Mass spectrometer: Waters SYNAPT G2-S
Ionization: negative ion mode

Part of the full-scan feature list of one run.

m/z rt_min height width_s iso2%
288.053 1.33 8.2e2 12 -
224.023 1.33 6.4e2 5 -
582.169 1.33 4.6e2 17 -
425.092 1.33 4.2e2 13 -
666.133 1.33 4.0e2 13 -
863.278 1.33 3.7e2 11 -
274.038 1.35 6.2e2 13 -
162.042 1.35 5.9e2 9 -
173.093 1.35 5.3e2 7 -
418.168 1.35 5.0e2 15 -
562.183 1.35 4.8e2 5 -
429.094 1.35 4.3e2 16 -
335.105 1.35 4.1e2 17 -
186.022 1.35 4.0e2 13 -
260.045 1.37 2.9e3 20 -
413.121 1.37 7.5e2 15 -
277.084 1.37 6.8e2 13 -
298.129 1.37 6.5e2 16 -
817.163 1.37 4.1e2 7 -
232.028 1.37 4.1e2 15 -
830.166 1.37 4.1e2 16 -
565.067 1.37 3.9e2 12 -
671.069 1.37 3.8e2 7 -
736.376 1.37 3.6e2 8 -
131.091 1.39 1.9e3 21 -
487.126 1.39 1.2e3 12 -
199.078 1.39 9.2e2 14 -
230.012 1.39 7.6e2 18 -
190.043 1.39 7.3e2 13 -
640.200 1.39 6.7e2 10 -
546.179 1.39 5.2e2 21 -
111.021 1.39 4.7e2 6 -
774.203 1.39 4.7e2 5 -
566.193 1.39 4.3e2 16 -
343.996 1.39 4.2e2 22 -
219.984 1.39 4.1e2 11 -
187.109 1.39 3.9e2 31 -
389.161 1.39 3.9e2 13 -
371.150 1.39 3.8e2 16 -
616.241 1.39 3.7e2 11 -
